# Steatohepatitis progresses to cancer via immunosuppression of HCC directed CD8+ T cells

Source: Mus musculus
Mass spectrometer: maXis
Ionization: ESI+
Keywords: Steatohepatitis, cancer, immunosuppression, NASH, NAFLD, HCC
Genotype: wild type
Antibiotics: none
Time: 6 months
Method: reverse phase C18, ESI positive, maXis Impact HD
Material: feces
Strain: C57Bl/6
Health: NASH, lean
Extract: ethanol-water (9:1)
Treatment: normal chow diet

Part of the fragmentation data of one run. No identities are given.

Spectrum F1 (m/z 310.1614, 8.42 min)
81.0742|100
116.9692|48
122.1110|52
181.2016|50
184.0670|51
199.9351|53
256.0007|64
276.0110|55
297.1859|56
299.1597|66

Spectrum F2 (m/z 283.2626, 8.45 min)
97.0627|33
111.0823|50
112.9905|34
118.9200|29
154.9418|51
167.1387|29
184.0788|28
247.2363|45
265.2539|51
283.2666|100

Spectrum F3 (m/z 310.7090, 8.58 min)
238.1485|42
240.1636|60
249.1724|24
286.1773|16
294.6826|18
297.1874|51
297.6869|18
299.2020|100
299.7005|24
308.2062|21

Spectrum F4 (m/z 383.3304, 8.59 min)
137.1325|23
161.1303|25
163.1499|17
165.1595|20
171.1171|16
221.1861|15
229.1847|18
236.1622|21
365.3153|17
383.3260|100

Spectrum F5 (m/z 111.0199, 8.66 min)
83.9988|15
87.0039|43
88.0051|63
96.0110|16
97.0099|100
98.0050|34
99.0146|36
100.0134|59
106.0148|15
109.0178|58

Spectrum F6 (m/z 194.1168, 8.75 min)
104.0535|10
121.0361|11
135.0439|29
156.0629|11
170.9828|10
172.9761|18
181.9930|17
183.8193|16
189.0417|10
194.1155|100

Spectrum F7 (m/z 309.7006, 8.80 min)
230.1511|18
239.1563|42
248.1622|28
286.6869|21
295.6892|16
298.1934|100
298.6912|46
299.1974|23
307.1954|30
307.7010|17

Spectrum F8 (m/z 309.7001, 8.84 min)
230.1507|16
239.1551|26
248.1620|27
257.1658|13
286.6875|17
298.1921|100
298.6954|36
299.1995|18
307.1973|20
307.7013|10

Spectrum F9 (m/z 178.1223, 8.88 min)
91.0555|5
97.9914|6
119.0458|20
120.0492|6
123.1148|10
131.0063|14
149.0119|7
155.9333|7
162.1422|5
178.1248|100

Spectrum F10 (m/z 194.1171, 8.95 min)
89.0584|9
99.0690|12
135.0396|7
151.9505|6
154.9673|10
172.9758|10
194.1189|100

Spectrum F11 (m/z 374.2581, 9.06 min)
123.1165|10
131.0014|14
132.0076|6
197.1182|10
206.1224|7
263.2314|7
337.2079|17
337.2799|10
342.9081|7
374.2584|100

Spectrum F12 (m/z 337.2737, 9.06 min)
81.0705|19
121.1001|12
126.0547|15
129.1016|12
169.0979|11
267.1171|11
278.0508|13
298.9317|11
335.2366|17
337.2737|100

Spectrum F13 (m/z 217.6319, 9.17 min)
81.0687|4
83.0852|5
100.9911|4
109.0998|5
131.0010|34
149.0114|18
163.1466|6
167.0243|9
197.1193|100
206.1243|51

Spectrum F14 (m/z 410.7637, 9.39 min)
86.0984|28
93.0711|25
124.9994|16
183.0393|16
343.1530|15
343.1895|63
344.1916|16
361.2058|38
403.2720|15
410.7639|100

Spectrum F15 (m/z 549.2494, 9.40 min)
104.1045|4
184.0714|16
405.2129|4
421.2353|6
433.2006|4
461.2003|3
521.2599|7
522.2642|3
547.3043|7
549.2477|100

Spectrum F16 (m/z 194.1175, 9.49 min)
110.9758|12
117.9614|8
120.0827|12
135.0454|100
136.0437|9
141.9340|8
166.9849|8
194.1146|95

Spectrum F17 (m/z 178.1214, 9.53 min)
90.9582|11
101.0990|9
119.0463|32
121.0657|12
135.0797|9
135.9299|9
151.0609|13
153.9389|9
159.0856|9
178.1195|100

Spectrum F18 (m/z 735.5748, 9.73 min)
86.0968|2
125.0009|2
184.0720|59
185.0775|3
376.2750|3
379.2812|100
380.2853|17
381.2839|3
732.6024|2
735.5732|5

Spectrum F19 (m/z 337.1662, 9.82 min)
135.1149|13
164.9936|20
174.9889|21
185.0137|29
189.0045|40
203.0164|15
225.0404|14
335.1644|12
335.2201|13
337.1670|100

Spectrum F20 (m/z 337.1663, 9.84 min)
83.0869|34
130.9966|29
165.0286|22
169.0158|25
185.0129|27
189.0069|23
199.0241|41
241.0801|35
335.1669|40
337.1659|100

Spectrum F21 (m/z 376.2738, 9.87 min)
114.9847|15
121.0634|31
138.0876|13
151.1454|21
189.0806|14
268.1666|17
339.2242|30
350.8852|14
358.2318|13
376.2732|100

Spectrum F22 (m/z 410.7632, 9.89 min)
109.1057|11
313.2036|11
331.2127|12
332.1176|13
339.2253|16
343.1932|100
344.2027|13
361.2053|39
371.7663|19
381.2783|12

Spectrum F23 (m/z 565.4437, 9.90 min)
170.1482|7
247.0332|4
268.0663|5
400.2643|5
423.3591|5
543.4293|5
562.3215|22
563.3067|6
563.3530|6
565.4454|100

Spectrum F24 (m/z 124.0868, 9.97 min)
123.0534|16
123.0927|8
124.0385|33
124.0853|100

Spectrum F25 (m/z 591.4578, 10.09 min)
293.2092|5
321.2370|5
322.2372|2
352.2507|1
446.2036|2
461.2305|2
505.2271|1
533.2592|3
589.5179|3
591.4591|100

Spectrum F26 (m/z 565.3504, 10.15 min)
145.0861|100
155.0085|12
235.2047|9
253.2147|17
271.2247|12
281.0765|15
281.2492|12
343.1903|8
410.7653|9
547.3445|12

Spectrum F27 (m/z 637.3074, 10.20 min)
147.1174|5
239.0416|9
337.0208|18
393.0843|23
525.1800|22
526.1841|7
581.2383|45
582.2449|20
583.2483|9
637.3060|100

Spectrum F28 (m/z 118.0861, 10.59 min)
116.9530|6
117.9604|11
117.9806|5
118.0859|100

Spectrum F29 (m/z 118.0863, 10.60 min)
98.9888|5
118.0872|100

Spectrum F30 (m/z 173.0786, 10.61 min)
130.0635|15
155.0679|8
155.9761|10
167.9855|19
173.0780|100

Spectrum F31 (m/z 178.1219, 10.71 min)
119.0524|9
120.0510|5
133.0994|10
137.9220|7
178.1207|100

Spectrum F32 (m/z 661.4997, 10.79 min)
337.2331|92
338.1768|3
338.2380|13
347.2534|28
348.2578|4
356.2723|3
658.5444|10
659.4946|3
659.5576|4
661.4998|100

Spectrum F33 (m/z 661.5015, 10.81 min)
299.2553|7
337.2342|100
338.2405|16
339.2377|5
347.2554|19
348.2665|5
658.4888|4
658.5489|27
659.4892|5
661.5047|92

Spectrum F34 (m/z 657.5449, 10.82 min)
123.1175|11
279.2294|20
297.2425|19
298.2516|8
315.2550|9
325.2682|19
337.2350|37
347.2561|9
655.5288|74
657.5414|100

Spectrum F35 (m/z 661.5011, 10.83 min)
337.2319|71
347.2597|15
524.5124|11
551.3210|10
657.5455|14
658.4705|9
658.5414|34
659.4647|14
659.5528|22
661.4999|100

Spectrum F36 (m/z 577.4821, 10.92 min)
79.0565|9
95.0855|9
109.0986|9
123.1141|11
133.1032|9
161.1326|10
261.2159|12
279.2301|16
575.3450|11
577.4842|100

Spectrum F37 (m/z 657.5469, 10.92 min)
123.1173|4
307.2586|3
346.2520|5
348.2535|4
472.3192|3
548.6957|4
561.4418|4
654.5114|7
655.5280|49
657.5455|100

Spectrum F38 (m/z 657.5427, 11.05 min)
81.0735|7
169.1254|7
281.2490|4
426.4162|4
465.3480|5
623.5501|4
654.5161|6
655.4109|5
655.5261|68
657.5453|100

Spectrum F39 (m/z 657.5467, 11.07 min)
179.1055|5
245.2262|5
269.1418|4
327.2874|4
492.7834|4
543.4811|5
594.5938|4
641.5384|4
655.5293|78
657.5475|100

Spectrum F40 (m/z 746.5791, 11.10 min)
86.0961|3
124.9997|5
184.0725|100
185.0782|4
265.2591|2
605.5512|39
606.5551|10
607.5560|3
743.5807|4
744.6008|4

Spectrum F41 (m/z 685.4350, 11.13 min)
147.1190|3
157.1230|4
184.0763|4
263.2324|2
299.2577|3
682.5394|5
683.4177|4
683.5521|8
683.6196|3
685.4368|100

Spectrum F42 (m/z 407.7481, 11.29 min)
86.1009|35
174.9854|26
184.0693|58
195.9342|24
225.0457|39
239.0578|27
241.0751|26
334.1691|35
337.1635|100
339.1632|27

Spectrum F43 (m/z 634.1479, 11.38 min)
193.1544|20
218.9867|22
299.0789|35
373.0971|28
448.1155|23
494.4968|42
631.4649|25
631.5383|29
632.4957|34
634.1561|100

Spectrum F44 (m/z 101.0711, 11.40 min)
86.0630|5
98.0133|10
101.0724|100

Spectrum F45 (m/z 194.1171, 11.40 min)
84.0579|9
107.0493|10
135.0465|26
148.0896|11
194.1145|100

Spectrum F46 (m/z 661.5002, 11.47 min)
184.0719|5
439.2011|6
495.2648|24
551.3279|11
607.3826|8
657.5464|9
658.4705|9
658.5443|55
659.5485|8
661.4982|100

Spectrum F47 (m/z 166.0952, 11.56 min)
89.0594|11
120.0830|12
120.9675|13
124.0851|31
125.0851|18
148.0834|28
166.0984|100

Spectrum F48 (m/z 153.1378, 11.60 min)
152.0806|10
152.1084|6
153.1387|100
153.1635|8

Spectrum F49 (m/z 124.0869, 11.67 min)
80.0497|3
124.0874|100

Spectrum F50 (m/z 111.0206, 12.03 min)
78.9990|92
83.9984|26
88.0059|72
89.0028|32
97.0101|100
101.0106|47
106.0133|31
111.0210|28

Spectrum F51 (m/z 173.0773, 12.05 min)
88.0763|11
131.9321|4
138.8627|12
151.9386|8
155.0524|9
155.9733|8
173.0763|100

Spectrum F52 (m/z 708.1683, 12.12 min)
184.0725|32
287.0037|15
301.0643|16
374.0923|12
447.1193|12
705.4903|14
706.1443|34
706.4836|52
706.5407|19
708.1686|100

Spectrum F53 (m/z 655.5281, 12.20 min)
147.1184|2
190.1342|3
261.1583|2
309.2766|2
346.2484|2
571.5035|2
617.5522|5
653.4725|4
653.5308|3
655.5262|100

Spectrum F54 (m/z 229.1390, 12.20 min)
108.0441|11
116.9512|6
126.9672|13
163.9630|12
184.8927|18
186.9835|12
203.0982|5
204.1035|8
204.9698|6
229.1411|100

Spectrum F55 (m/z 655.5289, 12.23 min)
247.1661|2
309.2795|3
346.2435|2
511.4646|2
573.5431|3
617.5529|4
618.5504|3
635.5680|2
653.5259|5
655.5294|100

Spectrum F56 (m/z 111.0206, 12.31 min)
88.0049|100
89.0012|18
97.0096|51
97.0567|24
99.0089|20
100.0137|16
100.9990|20
106.0150|23
109.0195|17
111.0197|18

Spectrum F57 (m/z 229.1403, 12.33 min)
145.9646|9
147.0902|8
148.0845|10
153.0361|5
181.9735|7
186.9812|6
189.1094|5
190.0926|5
211.1272|9
229.1415|100

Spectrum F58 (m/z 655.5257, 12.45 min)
81.0711|2
194.1303|2
309.2752|3
310.2854|2
346.2461|3
571.5048|2
572.5178|2
617.5461|3
653.5125|7
655.5273|100

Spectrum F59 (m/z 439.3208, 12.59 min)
165.0511|4
173.0225|49
174.0241|5
191.0277|6
205.1966|4
214.1053|6
324.0051|5
353.2468|4
392.1985|4
439.3192|100

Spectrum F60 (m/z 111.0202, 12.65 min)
88.0036|71
97.0093|66
98.0004|54
100.0116|51
106.0127|100
111.0173|58

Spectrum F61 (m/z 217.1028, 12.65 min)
138.0665|10
149.0927|10
151.9406|14
153.9386|12
168.2127|5
217.1064|100

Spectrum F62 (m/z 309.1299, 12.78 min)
99.0702|54
123.0659|62
140.0561|100
149.1338|92
241.2136|57
249.0202|73
270.2623|73
275.0956|57
307.0858|65
307.1884|59

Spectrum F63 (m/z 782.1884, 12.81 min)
184.0731|100
185.0777|11
264.2678|29
604.6066|14
641.5932|8
766.6536|10
778.5761|8
779.5012|8
780.5764|17
782.1892|39

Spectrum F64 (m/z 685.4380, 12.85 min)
101.0713|6
615.5000|20
616.4966|14
620.5676|8
681.5526|8
682.5026|10
682.5468|30
683.4827|7
683.5624|52
685.4365|100

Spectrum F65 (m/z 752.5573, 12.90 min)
146.9835|17
184.0742|48
361.2762|54
392.2902|55
613.5751|21
615.5032|56
748.5961|19
749.5748|27
750.5476|67
752.5654|100

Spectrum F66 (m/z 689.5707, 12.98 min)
184.0692|3
196.0717|3
253.0530|2
353.0807|2
489.4347|3
635.5965|2
686.4803|5
687.4333|3
687.5499|7
689.5695|100

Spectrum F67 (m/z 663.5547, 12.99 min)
223.1283|8
463.4065|6
521.4182|9
523.4756|10
659.5438|10
659.5778|7
660.5604|82
661.5197|12
661.5687|18
663.5544|100

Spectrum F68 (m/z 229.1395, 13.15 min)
95.0888|9
117.0606|10
119.9716|10
163.9577|11
183.9809|12
186.9763|9
190.0951|10
211.1282|13
212.1258|15
229.1400|100

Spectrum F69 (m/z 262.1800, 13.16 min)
128.9609|5
180.0760|8
203.1019|10
218.1115|8
220.1244|18
245.1569|10
262.1773|100

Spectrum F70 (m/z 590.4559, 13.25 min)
188.1058|6
202.1226|6
546.3965|6
573.5272|6
574.4276|26
575.4238|11
576.4457|5
587.5511|7
588.5033|4
590.4593|100

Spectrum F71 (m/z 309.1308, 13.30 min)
113.0936|9
125.0684|13
137.1312|8
172.2067|6
250.8351|5
266.1643|5
277.9697|10
307.1541|8
307.2068|9
309.1290|100

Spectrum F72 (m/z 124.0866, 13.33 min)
107.0601|1
124.0870|100

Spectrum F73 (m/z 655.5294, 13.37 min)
121.1068|4
295.2640|4
307.2564|4
309.2711|10
617.5623|4
618.5784|4
620.5735|7
652.5331|7
653.5245|9
655.5255|100

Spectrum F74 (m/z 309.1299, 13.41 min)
149.1126|9
154.0492|8
225.0721|6
239.1332|9
246.9380|5
267.0032|12
269.2787|10
307.1494|10
307.1887|15
309.1296|100

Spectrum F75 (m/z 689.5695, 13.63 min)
223.1315|9
685.3567|7
686.4291|7
686.5201|8
686.5690|8
686.6592|7
687.4373|6
687.4967|7
687.5734|11
689.5685|100

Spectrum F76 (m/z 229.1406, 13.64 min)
126.0179|7
145.9543|9
149.0734|14
163.9606|18
186.9804|8
189.1152|10
189.1278|12
202.1258|8
229.1388|100

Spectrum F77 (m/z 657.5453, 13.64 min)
111.1180|4
264.2668|5
282.2774|13
318.2975|5
365.9957|6
620.5914|10
638.6145|20
654.5223|7
655.5226|37
657.5428|100

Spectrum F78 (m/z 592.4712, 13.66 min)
142.9378|12
295.1207|8
310.3133|8
511.2800|10
576.4427|40
576.5308|7
577.4406|19
590.3649|7
590.4673|53
592.4713|100

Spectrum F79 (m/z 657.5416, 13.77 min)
83.0383|4
313.2652|8
348.2881|5
574.5361|4
618.4103|4
619.5630|5
629.4990|5
654.5253|7
655.5223|46
657.5425|100

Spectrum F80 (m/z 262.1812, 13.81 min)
116.9698|10
147.0943|8
151.0129|12
174.1045|11
177.0142|7
179.0935|9
194.0185|9
206.1187|8
220.1302|8
262.1820|100

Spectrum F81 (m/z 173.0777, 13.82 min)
133.9331|5
151.9373|9
173.0768|100

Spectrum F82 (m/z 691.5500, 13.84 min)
195.1187|2
264.1675|2
386.2268|2
386.2589|2
620.4375|5
637.5203|2
688.4894|3
688.8777|2
689.5731|23
691.5493|100

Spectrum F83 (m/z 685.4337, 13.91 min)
127.1112|7
175.0316|8
265.2611|8
313.2740|19
463.4033|8
620.4287|12
621.4357|9
683.4569|14
683.5543|76
685.4297|100

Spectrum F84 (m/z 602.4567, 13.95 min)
292.1361|9
293.1462|10
307.0949|7
321.1333|7
322.1415|8
323.1461|9
405.2323|8
599.5390|53
600.5359|27
602.4574|100

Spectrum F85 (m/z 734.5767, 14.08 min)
101.0724|7
184.0728|100
215.1487|7
339.2900|6
340.2935|8
363.9175|9
393.2903|5
496.8316|6
641.4452|6
734.5764|43

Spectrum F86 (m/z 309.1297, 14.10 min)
126.0852|5
149.1292|8
163.1533|9
171.1168|12
173.1340|6
213.1831|6
252.2129|8
262.2192|8
268.2999|7
309.1281|100

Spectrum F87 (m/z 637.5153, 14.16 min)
160.0382|3
330.2513|17
459.3902|3
548.8406|3
634.4140|4
634.4585|4
635.2874|3
635.4366|4
635.4966|10
637.5170|100

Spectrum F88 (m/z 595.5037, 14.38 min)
135.1166|4
252.2604|5
339.2789|4
369.2663|4
533.4092|4
576.4588|6
592.4692|11
593.3336|4
593.4446|5
595.5056|100

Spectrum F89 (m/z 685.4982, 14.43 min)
90.9814|5
264.2528|5
410.3253|6
421.3021|5
617.5104|100
618.5192|36
619.5109|9
682.5585|6
683.4970|6
683.5613|41

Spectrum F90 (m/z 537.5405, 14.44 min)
123.0478|8
254.2491|11
274.2709|9
281.2942|32
282.2772|100
283.2781|28
283.3338|8
299.2967|25
370.9657|8
537.5402|95

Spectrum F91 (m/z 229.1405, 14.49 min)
121.9726|10
123.9760|6
145.9576|11
158.9553|7
163.9638|9
168.0682|15
184.8889|6
186.9841|7
189.1146|16
229.1399|100

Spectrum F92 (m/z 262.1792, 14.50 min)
122.0762|10
176.0683|10
189.0755|6
190.0950|18
251.8978|8
260.1571|8
262.1818|100

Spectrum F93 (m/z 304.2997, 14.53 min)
146.9118|6
209.0754|6
212.2446|19
302.2098|8
304.2960|100

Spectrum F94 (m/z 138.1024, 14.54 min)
120.0142|5
121.0759|13
138.1000|100

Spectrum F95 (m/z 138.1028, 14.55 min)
98.0736|12
138.1030|100

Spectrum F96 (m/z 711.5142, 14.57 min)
90.9806|9
151.0678|3
643.5264|100
644.5269|38
645.5385|12
708.4636|3
709.5287|3
709.7667|4
710.0099|3
711.5135|3

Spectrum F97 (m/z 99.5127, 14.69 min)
74.9393|9
77.9992|5
78.9990|11
79.9953|3
83.9988|5
88.0045|48
89.0032|7
96.0077|11
97.0101|100
98.0056|11

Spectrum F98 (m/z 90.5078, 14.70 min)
78.0002|3
78.9995|14
79.0164|3
83.9984|6
84.9442|2
87.0049|49
88.0053|100
89.0048|3

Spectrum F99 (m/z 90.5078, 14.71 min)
78.0005|11
79.0006|17
79.0199|3
79.9991|1
82.9976|3
83.9990|7
87.0051|100
87.9813|2
88.0051|77
89.0032|5

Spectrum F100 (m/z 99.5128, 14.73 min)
78.0006|8
79.0000|16
83.9975|6
87.0054|61
88.0054|69
89.0033|16
89.9675|4
96.0093|54
97.0097|100
98.0085|15

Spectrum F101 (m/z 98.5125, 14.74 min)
77.0894|5
77.9994|10
79.0009|16
87.0048|100
88.0044|33
89.0028|12
93.0791|5
95.0095|4
96.0100|71
97.0104|55

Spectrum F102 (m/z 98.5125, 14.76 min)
77.0030|5
77.9993|14
86.0070|10
87.0049|100
88.0040|7
88.0252|5
90.9482|8
95.0115|6
96.0097|33
97.0117|28

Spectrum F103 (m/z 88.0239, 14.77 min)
77.0016|11
77.9998|50
78.0642|4
82.9966|15
86.0069|100

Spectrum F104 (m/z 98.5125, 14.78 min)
78.0011|22
79.9987|3
82.9970|4
86.0069|9
87.0050|100
88.0035|12
90.9465|5
92.0015|3
96.0097|74
97.0099|22

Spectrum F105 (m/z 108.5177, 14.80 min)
78.0001|29
86.0081|15
87.0050|100
95.0110|4
96.0106|46
97.9540|4
99.0159|4
99.9465|7
100.9450|5
105.0134|11

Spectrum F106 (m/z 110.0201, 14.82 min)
78.0002|27
82.9965|4
86.0081|7
87.0051|100
95.0141|3
96.0100|45
97.0087|4
98.0150|8
99.0136|39
108.0206|3

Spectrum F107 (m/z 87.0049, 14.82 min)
75.0104|100
82.9819|53
84.0152|79
87.0066|76

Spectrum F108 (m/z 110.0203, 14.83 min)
77.9998|23
86.0070|11
87.0048|100
88.0047|3
95.0129|5
96.0098|42
97.0086|3
98.0155|8
99.0138|47
99.9476|4

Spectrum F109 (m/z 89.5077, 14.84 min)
77.0014|1
77.9999|15
82.9969|4
86.0072|9
87.0050|100
88.0047|1

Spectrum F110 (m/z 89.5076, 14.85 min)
77.9996|17
82.9981|4
86.0069|7
87.0049|100
88.0056|1

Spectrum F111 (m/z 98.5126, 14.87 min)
77.0016|4
78.0006|13
82.9967|3
86.0079|5
87.0049|100
88.0058|5
90.9483|5
95.0107|7
96.0095|56
97.0124|5

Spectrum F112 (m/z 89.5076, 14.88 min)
77.0026|1
78.0000|19
82.0009|2
82.9970|3
86.0069|13
87.0049|100

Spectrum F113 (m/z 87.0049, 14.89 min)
75.0111|75
78.0017|25
84.0162|100
87.0048|75

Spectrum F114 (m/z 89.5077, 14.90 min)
78.0003|21
82.9969|3
86.0072|12
87.0050|100
88.0050|2

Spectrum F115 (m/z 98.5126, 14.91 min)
77.9986|8
84.0012|1
86.0087|7
86.1117|1
87.0048|100
88.0060|4
89.9648|1
90.9493|4
95.0137|2
96.0098|48

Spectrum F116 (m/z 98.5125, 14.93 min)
77.0029|2
78.0003|19
86.0080|6
87.0049|100
88.0048|4
88.0249|2
90.9487|4
95.0133|5
96.0096|60
97.0109|4

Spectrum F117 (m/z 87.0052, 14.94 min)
74.9333|1
77.0045|3
78.0002|18
79.9968|1
81.0345|1
81.9386|2
81.9994|1
82.9923|1
84.9604|6
87.0054|100

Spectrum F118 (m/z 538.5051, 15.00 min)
115.9599|14
327.1709|12
395.4818|12
496.8642|12
498.5005|20
500.9822|14
501.0087|12
507.4965|19
510.0017|100
526.9856|16

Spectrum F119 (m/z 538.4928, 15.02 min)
335.1537|23
337.1754|19
355.1896|22
367.7920|18
498.4809|52
500.9859|35
507.4861|33
509.9970|100
516.7206|19
518.9977|35

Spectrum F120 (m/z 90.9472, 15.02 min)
76.9343|1
77.9990|15
81.9372|1
82.9967|4
87.0040|100
88.0041|1
88.9950|1
90.9464|13
